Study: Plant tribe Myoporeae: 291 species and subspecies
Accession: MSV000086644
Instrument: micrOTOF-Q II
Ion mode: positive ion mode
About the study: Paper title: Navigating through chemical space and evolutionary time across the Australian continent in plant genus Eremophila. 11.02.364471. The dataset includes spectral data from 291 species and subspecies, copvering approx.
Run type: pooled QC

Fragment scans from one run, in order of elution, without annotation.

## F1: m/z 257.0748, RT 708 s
strong (>30%): 131.049 153.019
medium (5-30%): 103.055 154.021

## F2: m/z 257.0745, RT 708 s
strong (>30%): 131.049 153.018
medium (5-30%): 103.055 154.022

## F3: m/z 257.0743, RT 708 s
strong (>30%): 131.050 153.019
medium (5-30%): 103.055 154.021

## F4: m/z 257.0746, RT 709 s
strong (>30%): 131.049 153.019
medium (5-30%): 103.055 154.022
weak (<5%): 107.050

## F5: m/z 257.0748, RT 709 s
strong (>30%): 131.049 153.019
medium (5-30%): 103.055 132.052 154.022
weak (<5%): 151.036

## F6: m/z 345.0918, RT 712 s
strong (>30%): 330.070 345.095
medium (5-30%): 175.123 256.070 284.072 284.146 301.103 312.068 313.058 331.094

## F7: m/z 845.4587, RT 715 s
strong (>30%): 301.217 405.225
medium (5-30%): 283.205 302.218 319.223 406.239 423.234 424.248
weak (<5%): 255.212

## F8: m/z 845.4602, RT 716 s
strong (>30%): 301.216 405.228
medium (5-30%): 255.215 283.204 284.206 302.221 319.223 406.230 423.240 424.235

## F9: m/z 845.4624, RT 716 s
strong (>30%): 301.214 405.223
medium (5-30%): 255.215 265.197 283.210 302.218 406.228 423.238
weak (<5%): 319.237 424.256

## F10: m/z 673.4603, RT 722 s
strong (>30%): 245.152 255.208 301.216
medium (5-30%): 189.090 199.144 246.164 259.162 273.224 302.220 319.239

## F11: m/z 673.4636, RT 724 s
strong (>30%): 245.155 301.219 319.231
medium (5-30%): 189.088 246.160 255.213 273.227 283.206 284.209 302.226

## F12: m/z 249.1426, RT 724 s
strong (>30%): 83.049
medium (5-30%): 67.054 81.070 93.069 105.071 107.086 111.043 119.085 147.082 149.097

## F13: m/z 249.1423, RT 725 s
strong (>30%): 83.049
medium (5-30%): 67.054 91.054 93.070 105.071 107.086 111.044 119.086 147.079 149.098

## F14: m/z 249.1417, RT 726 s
strong (>30%): 83.049
medium (5-30%): 79.055 91.055 93.070 95.049 105.070 107.086 111.044 119.086 149.098

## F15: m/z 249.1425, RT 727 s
strong (>30%): 83.049
medium (5-30%): 67.053 91.055 93.071 105.072 111.044 119.086 147.082 149.096 151.075

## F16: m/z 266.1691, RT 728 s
strong (>30%): 83.049
medium (5-30%): 84.052 91.055 95.050 105.069 107.082 111.044 119.085 147.081 149.100

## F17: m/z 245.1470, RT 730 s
strong (>30%): 93.070 95.085 105.069 117.069 131.086 143.085 145.102 157.102 159.117 199.152

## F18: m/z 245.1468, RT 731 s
strong (>30%): 91.055 95.086 105.070 107.086 131.085 143.086 145.100 157.102 159.116 199.148

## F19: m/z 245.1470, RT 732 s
strong (>30%): 95.087 107.086 131.085 143.085 145.101 157.103 159.116 199.148
medium (5-30%): 91.054 105.072

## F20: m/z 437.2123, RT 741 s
strong (>30%): 297.186 315.193 316.198
medium (5-30%): 95.083 135.079 135.117 269.182 269.219 287.202 333.206

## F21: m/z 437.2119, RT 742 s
strong (>30%): 297.181 315.196
medium (5-30%): 81.070 107.085 135.118 241.119 269.189 298.186 316.204 333.208

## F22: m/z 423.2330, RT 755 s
strong (>30%): 81.069 95.085 109.101 123.118 147.120 199.146 255.206 283.207 301.218 302.217

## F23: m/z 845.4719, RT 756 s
strong (>30%): 405.227 423.236
medium (5-30%): 301.219 319.236 405.282 406.227 424.241
weak (<5%): 408.227 475.253

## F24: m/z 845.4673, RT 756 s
strong (>30%): 301.215 405.226 423.239
medium (5-30%): 406.230 424.239
weak (<5%): 302.277

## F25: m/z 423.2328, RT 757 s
strong (>30%): 95.085 123.118 255.211 301.214
medium (5-30%): 121.101 147.119 149.096 185.133 199.148 302.219

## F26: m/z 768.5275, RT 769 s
strong (>30%): 376.259 393.281
medium (5-30%): 377.261 394.286
weak (<5%): 209.126 395.295

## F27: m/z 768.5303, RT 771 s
strong (>30%): 376.260 393.286
medium (5-30%): 377.261 394.291

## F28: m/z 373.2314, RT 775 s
strong (>30%): 209.125 292.201 293.186 302.186
medium (5-30%): 105.071 107.086 133.097 173.134 269.233 358.246

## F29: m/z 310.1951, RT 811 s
strong (>30%): 81.069 95.085 109.100 133.102 135.117 151.076 173.098 187.149 215.143 233.154

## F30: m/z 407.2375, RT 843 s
strong (>30%): 81.070 95.086 107.086 109.065 133.102 135.116 137.098 147.118 161.134 303.232
